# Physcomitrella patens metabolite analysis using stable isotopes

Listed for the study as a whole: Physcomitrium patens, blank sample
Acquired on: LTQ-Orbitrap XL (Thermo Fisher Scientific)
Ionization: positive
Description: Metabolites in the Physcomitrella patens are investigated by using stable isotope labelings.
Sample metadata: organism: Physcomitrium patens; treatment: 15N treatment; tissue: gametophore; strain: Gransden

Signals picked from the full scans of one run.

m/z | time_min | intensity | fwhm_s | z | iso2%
261.097 | 13.76 | 7.8e5 | 7 | 1 | -
323.117 | 13.76 | 2.6e5 | 9 | - | -
117.055 | 13.76 | 2.2e5 | 7 | - | -
205.133 | 13.76 | 2.1e5 | 9 | - | -
557.208 | 13.76 | 2.1e5 | 7 | - | -
296.134 | 13.76 | 1.8e5 | 7 | - | -
437.181 | 13.79 | 3.6e5 | 7 | - | -
339.142 | 13.79 | 2.9e5 | 7 | - | -
191.117 | 13.79 | 2.2e5 | 8 | - | -
430.135 | 13.82 | 4.8e5 | 7 | - | -
353.126 | 13.82 | 4.5e5 | 14 | 1 | -
174.124 | 13.82 | 3.9e5 | 7 | - | -
172.147 | 13.82 | 1.4e5 | 7 | 2 | -
347.241 | 13.82 | 1.4e5 | 7 | - | -
314.145 | 13.85 | 7.2e5 | 8 | 1 | 5
315.142 | 13.85 | 3.5e5 | 8 | 1 | -
297.118 | 13.85 | 2.8e5 | 8 | 1 | -
135.065 | 13.85 | 1.9e5 | 8 | - | -
289.071 | 13.85 | 1.4e5 | 6 | - | -
302.069 | 13.87 | 6.9e5 | 8 | 1 | 61
599.177 | 13.87 | 3.5e5 | 6 | 1 | -
431.181 | 13.87 | 3.2e5 | 6 | 1 | -
360.314 | 13.87 | 3.1e5 | 14 | - | -
359.316 | 13.87 | 2.8e5 | 12 | 1 | -
123.024 | 13.87 | 2.3e5 | 8 | - | -
329.214 | 13.87 | 1.9e5 | 8 | - | -
371.150 | 13.87 | 1.7e5 | 8 | - | -
164.149 | 13.90 | 9.8e5 | 4 | - | -
583.182 | 13.90 | 5.0e5 | 7 | 1 | -
172.147 | 13.90 | 2.5e5 | 11 | 2 | -
179.663 | 13.92 | 1.1e6 | 12 | 1 | -
163.650 | 13.92 | 5.9e5 | 4 | - | -
652.260 | 13.95 | 6.6e5 | 11 | - | -
648.272 | 13.95 | 2.4e5 | 11 | 1 | -
651.263 | 13.95 | 1.9e5 | 9 | - | -
267.144 | 13.95 | 1.5e5 | 8 | - | -
561.239 | 13.97 | 6.2e5 | 9 | 1 | -
321.217 | 13.97 | 4.6e5 | 12 | 2 | -
421.093 | 13.97 | 2.2e5 | 8 | 1 | -
305.204 | 14.00 | 1.1e6 | 11 | 2 | -
578.266 | 14.00 | 4.6e5 | 9 | - | -
303.210 | 14.00 | 4.5e5 | 11 | 2 | -
605.412 | 14.00 | 4.2e5 | 12 | 1 | 31
255.198 | 14.00 | 3.7e5 | 17 | 1 | -
610.404 | 14.00 | 3.1e5 | 22 | 1 | -
304.705 | 14.00 | 2.9e5 | 9 | - | -
254.079 | 14.00 | 2.8e5 | 9 | - | -
608.403 | 14.00 | 2.5e5 | 22 | - | -
187.073 | 14.00 | 2.4e5 | 11 | - | -
579.262 | 14.00 | 2.0e5 | 11 | - | -
304.207 | 14.00 | 1.9e5 | 9 | - | -
165.139 | 14.00 | 1.6e5 | 9 | - | -
326.293 | 14.02 | 4.6e5 | 18 | 1 | 50
386.129 | 14.02 | 2.0e5 | 14 | - | -
269.214 | 14.02 | 1.6e5 | 14 | - | -
165.151 | 14.02 | 1.4e5 | 17 | - | -
323.106 | 14.05 | 7.8e5 | 15 | 1 | 4
181.162 | 14.05 | 3.8e5 | 11 | - | -
372.150 | 14.05 | 3.5e5 | 16 | - | -
337.113 | 14.05 | 2.1e5 | 14 | 1 | -
163.154 | 14.05 | 1.9e5 | 11 | - | -
373.147 | 14.05 | 1.8e5 | 11 | - | -
730.274 | 14.05 | 1.7e5 | 9 | 2 | -
252.207 | 14.05 | 1.7e5 | 17 | 1 | 40
443.135 | 14.05 | 1.6e5 | 6 | - | -
189.637 | 14.08 | 3.6e5 | 6 | - | -
188.141 | 14.08 | 3.1e5 | 6 | - | -
190.637 | 14.08 | 2.5e5 | 6 | - | -
355.124 | 14.08 | 2.1e5 | 15 | 1 | -
497.189 | 14.13 | 7.8e5 | 8 | 1 | -
494.198 | 14.13 | 7.5e5 | 8 | 1 | 44
190.131 | 14.13 | 1.7e5 | 8 | - | -
376.273 | 14.15 | 5.8e5 | 8 | - | -
305.177 | 14.15 | 1.6e5 | 8 | - | -
609.400 | 14.18 | 1.0e6 | 22 | - | -
329.695 | 14.18 | 9.7e5 | 10 | - | -
328.199 | 14.18 | 9.5e5 | 10 | 2 | -
329.196 | 14.18 | 8.1e5 | 8 | - | -
659.379 | 14.18 | 5.2e5 | 6 | 1 | -
775.289 | 14.18 | 2.5e5 | 8 | 1 | -
655.392 | 14.18 | 1.7e5 | 6 | - | -
658.382 | 14.18 | 1.4e5 | 6 | - | -
235.094 | 14.20 | 1.0e6 | 10 | - | -
165.148 | 14.20 | 5.6e5 | 13 | - | -
399.186 | 14.20 | 5.0e5 | 8 | 1 | 6
470.251 | 14.20 | 4.5e5 | 8 | - | -
599.195 | 14.20 | 1.7e5 | 8 | 1 | -
469.254 | 14.20 | 1.7e5 | 5 | - | -
468.257 | 14.20 | 1.4e5 | 8 | - | -
652.260 | 14.23 | 7.5e5 | 8 | - | -
579.261 | 14.23 | 5.8e5 | 8 | 1 | -
101.060 | 14.23 | 4.3e5 | 8 | - | -
319.079 | 14.23 | 4.0e5 | 16 | 1 | -
326.181 | 14.23 | 3.6e5 | 12 | 1 | -
235.180 | 14.23 | 3.4e5 | 26 | - | -
443.176 | 14.23 | 3.0e5 | 30 | - | -
648.272 | 14.23 | 2.8e5 | 7 | 1 | 23
357.152 | 14.23 | 2.5e5 | 10 | 1 | -
651.263 | 14.23 | 2.0e5 | 8 | - | -
188.538 | 14.23 | 1.8e5 | 31 | 2 | -
